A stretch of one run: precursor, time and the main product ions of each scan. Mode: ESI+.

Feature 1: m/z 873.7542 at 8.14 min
{184.0728, 12}
{815.6997, 100}
{873.7519, 26}

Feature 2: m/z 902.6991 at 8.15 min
{184.0732, 14}
{815.6982, 37}
{843.6156, 3}
{844.6775, 58}
{902.6970, 100}

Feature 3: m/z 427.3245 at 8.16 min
{59.0627, 2}
{79.0554, 1}
{88.1142, 3}
{93.0680, 1}
{109.1032, 3}
{162.9484, 21}
{184.0774, 4}
{185.1132, 4}
{185.1220, 2}
{222.0159, 7}
{264.2687, 16}
{264.2917, 2}
{308.2138, 2}
{340.2381, 3}
{376.3879, 5}
{410.1411, 1}
{410.3612, 1}
{418.3189, 28}
{427.3265, 100}

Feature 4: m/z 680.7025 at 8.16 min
{88.1138, 18}
{309.3239, 1}
{310.3101, 1}
{327.3365, 1}
{495.2629, 2}
{551.3256, 2}
{593.5994, 16}
{607.3895, 3}
{663.4503, 11}
{680.7001, 100}

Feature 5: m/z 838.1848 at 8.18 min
{653.5509, 8}
{654.6143, 65}
{655.6172, 17}
{778.6066, 100}
{779.6123, 34}
{838.1847, 31}

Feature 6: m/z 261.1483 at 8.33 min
{57.0728, 6}
{88.1105, 6}
{98.9763, 100}
{99.9783, 16}
{99.9895, 16}
{101.0100, 6}
{140.0017, 19}
{141.0021, 16}
{158.9950, 36}
{159.0332, 12}
{160.0022, 24}
{160.0358, 27}
{184.0945, 5}
{200.0524, 6}
{201.0556, 29}
{201.0674, 8}
{202.1169, 8}
{226.1679, 21}
{244.1977, 9}

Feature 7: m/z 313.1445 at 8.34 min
{59.0655, 8}
{91.0553, 76}
{95.0885, 5}
{149.0234, 100}
{170.1164, 5}
{205.0863, 36}
{212.0962, 8}
{239.0680, 8}
{253.1524, 6}
{277.2123, 7}
{278.2195, 11}
{295.2247, 4}
{296.1700, 4}
{296.2280, 36}
{313.1461, 68}

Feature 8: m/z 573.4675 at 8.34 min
{59.0638, 24}
{285.2401, 5}
{286.2476, 3}
{313.2764, 21}
{314.2785, 28}
{538.5261, 76}
{556.5370, 49}
{573.4665, 100}

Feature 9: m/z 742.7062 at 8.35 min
{59.0636, 4}
{88.1119, 4}
{132.1393, 1}
{287.2391, 4}
{341.2932, 4}
{468.3716, 16}
{468.4018, 2}
{469.3540, 2}
{469.3727, 11}
{469.3969, 5}
{507.2982, 1}
{552.5118, 10}
{553.5069, 4}
{565.5126, 4}
{579.5306, 5}
{601.5137, 11}
{627.5202, 26}
{707.5109, 13}
{707.6234, 5}
{725.5184, 10}
{725.5812, 4}
{742.7042, 100}

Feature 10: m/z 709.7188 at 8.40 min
{59.0634, 2}
{88.1139, 27}
{264.2673, 4}
{586.5917, 2}
{604.5992, 19}
{622.6113, 9}
{632.6230, 2}
{650.6380, 1}
{709.7137, 100}

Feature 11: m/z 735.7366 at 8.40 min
{88.1139, 37}
{264.2693, 5}
{612.6085, 2}
{630.6165, 33}
{648.6252, 15}
{735.7316, 100}

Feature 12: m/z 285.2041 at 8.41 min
{59.0597, 4}
{59.0664, 6}
{67.0603, 26}
{81.0715, 5}
{83.0879, 5}
{88.1142, 25}
{132.1422, 12}
{142.0856, 85}
{154.1158, 27}
{156.1012, 40}
{165.0045, 66}
{181.0191, 47}
{198.1437, 8}
{201.1218, 80}
{203.0933, 8}
{225.0465, 16}
{250.1143, 17}
{267.2043, 88}
{268.1408, 9}
{268.1618, 53}
{268.1972, 66}
{268.2407, 13}
{268.2622, 18}
{285.2017, 100}

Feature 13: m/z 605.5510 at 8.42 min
{252.2683, 9}
{253.2726, 6}
{264.2690, 100}
{265.2725, 87}
{282.2785, 14}
{283.2841, 13}
{575.5947, 7}
{587.5959, 28}

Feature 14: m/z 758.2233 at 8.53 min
{147.0652, 1}
{207.0314, 1}
{221.0840, 3}
{281.0504, 13}
{295.1020, 1}
{326.9654, 1}
{341.0179, 6}
{355.0694, 4}
{415.0362, 4}
{429.0883, 8}
{503.1062, 12}
{758.2209, 100}

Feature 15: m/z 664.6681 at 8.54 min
{59.0637, 11}
{132.1369, 2}
{278.2789, 2}
{279.3029, 3}
{439.2023, 2}
{440.2002, 2}
{495.2690, 3}
{496.2400, 3}
{496.2660, 4}
{549.4896, 28}
{551.3317, 2}
{552.3224, 7}
{563.3945, 3}
{565.5540, 2}
{565.5741, 2}
{577.4169, 4}
{606.4306, 1}
{608.3831, 3}
{608.4080, 5}
{628.6523, 1}
{629.5380, 11}
{629.5743, 2}
{629.6428, 2}
{646.5604, 2}
{646.5992, 4}
{646.6337, 7}
{646.6576, 9}
{647.4426, 3}
{647.5387, 2}
{647.5692, 7}
{647.6358, 2}
{647.6664, 19}
{647.6874, 3}
{647.6989, 3}
{664.6720, 100}

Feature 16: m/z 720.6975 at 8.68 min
{59.0635, 7}
{184.0711, 5}
{342.3085, 2}
{423.3521, 2}
{579.5329, 26}
{605.5508, 37}
{621.6165, 2}
{644.6379, 3}
{685.6041, 3}
{720.6978, 100}

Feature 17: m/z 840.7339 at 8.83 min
{264.2664, 8}
{363.2900, 7}
{364.2945, 15}
{365.2930, 5}
{448.3632, 4}
{476.3838, 5}
{477.3816, 8}
{478.3973, 6}
{642.6561, 10}
{655.5627, 100}
{660.6654, 28}
{672.6306, 10}
{673.6309, 12}
{678.6671, 6}
{699.6588, 53}
{763.5146, 6}
{775.5487, 9}
{780.5961, 4}
{780.6210, 5}
{782.5623, 4}
{822.7166, 73}

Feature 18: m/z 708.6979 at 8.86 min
{59.0642, 38}
{264.2683, 3}
{632.6329, 15}
{650.6431, 4}
{706.4285, 2}
{708.6948, 100}

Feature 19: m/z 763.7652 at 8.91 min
{59.0650, 1}
{88.1133, 16}
{184.0732, 11}
{185.0763, 1}
{186.0832, 1}
{264.2633, 1}
{282.2810, 2}
{310.3159, 3}
{339.2830, 1}
{447.3377, 3}
{577.4962, 1}
{578.5245, 1}
{632.6149, 1}
{632.6378, 1}
{632.6583, 1}
{638.7474, 1}
{650.6244, 2}
{658.6443, 13}
{676.6586, 11}
{728.6743, 1}
{745.5747, 1}
{746.5635, 2}
{746.7474, 1}
{763.7648, 100}

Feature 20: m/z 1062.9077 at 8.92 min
{413.2647, 11}
{672.6256, 100}
{975.7709, 5}
{1004.7983, 6}
{1062.8988, 61}

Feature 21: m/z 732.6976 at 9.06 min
{88.1132, 13}
{184.0734, 26}
{575.4965, 2}
{591.5245, 2}
{601.5124, 3}
{645.5841, 2}
{646.6483, 2}
{664.6648, 1}
{715.6122, 1}
{732.7000, 100}

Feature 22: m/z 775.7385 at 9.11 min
{59.0640, 5}
{88.1123, 1}
{118.0805, 1}
{118.0959, 1}
{118.1184, 1}
{132.1361, 2}
{184.0727, 9}
{350.3429, 3}
{351.3448, 1}
{379.3524, 2}
{380.3708, 4}
{390.2780, 2}
{577.5350, 4}
{658.6399, 1}
{658.6578, 2}
{715.4156, 1}
{715.4700, 10}
{775.7465, 100}

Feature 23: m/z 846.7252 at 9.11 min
{184.0729, 12}
{352.1336, 1}
{429.3713, 1}
{549.4991, 2}
{577.5028, 1}
{661.6132, 14}
{759.6899, 1}
{787.6797, 1}
{788.6198, 14}
{829.5003, 1}
{829.6710, 2}
{829.6935, 1}
{846.7257, 100}

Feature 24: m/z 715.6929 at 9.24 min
{59.0644, 8}
{165.0904, 100}
{269.2256, 17}
{429.3719, 29}
{499.4143, 26}
{697.5918, 30}
{715.6842, 43}

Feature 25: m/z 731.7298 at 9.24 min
{74.0988, 18}
{184.0724, 7}
{339.2897, 2}
{340.2880, 1}
{448.3403, 1}
{573.5004, 1}
{575.5021, 7}
{590.5631, 2}
{601.5231, 4}
{602.5142, 1}
{603.5404, 1}
{666.4236, 1}
{696.6316, 2}
{713.6745, 1}
{713.7106, 1}
{714.4895, 1}
{714.5857, 1}
{714.6456, 8}
{714.6812, 1}
{731.7248, 100}

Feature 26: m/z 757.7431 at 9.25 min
{100.1128, 21}
{184.0742, 1}
{337.2482, 1}
{338.2477, 2}
{697.5887, 6}
{722.6142, 2}
{722.6610, 1}
{740.6461, 1}
{740.6697, 2}
{757.7412, 100}

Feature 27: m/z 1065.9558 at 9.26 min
{149.0229, 12}
{261.1507, 6}
{279.1553, 8}
{360.3493, 5}
{391.2842, 100}
{640.6249, 75}
{658.6348, 5}
{675.6680, 26}
{978.7807, 16}
{1007.8102, 7}
{1048.8502, 6}

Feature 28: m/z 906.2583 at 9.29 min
{207.0323, 1}
{221.0838, 3}
{281.0501, 3}
{295.1036, 1}
{341.0175, 4}
{355.0694, 11}
{415.0353, 1}
{429.0881, 17}
{503.1090, 1}
{651.1426, 1}
{889.2261, 1}
{906.2582, 100}

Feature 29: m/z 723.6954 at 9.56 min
{59.0638, 21}
{132.1380, 1}
{249.2515, 6}
{272.9372, 1}
{577.5107, 9}
{577.5411, 1}
{578.5234, 7}
{579.5380, 1}
{607.3793, 1}
{608.5800, 1}
{705.6942, 2}
{706.5211, 2}
{706.7012, 2}
{723.6934, 100}

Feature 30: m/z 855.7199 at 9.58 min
{59.0644, 6}
{339.2901, 2}
{419.2539, 1}
{603.5372, 29}
{604.5381, 13}
{838.5156, 3}
{855.7146, 100}

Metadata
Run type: pooled QC
Title: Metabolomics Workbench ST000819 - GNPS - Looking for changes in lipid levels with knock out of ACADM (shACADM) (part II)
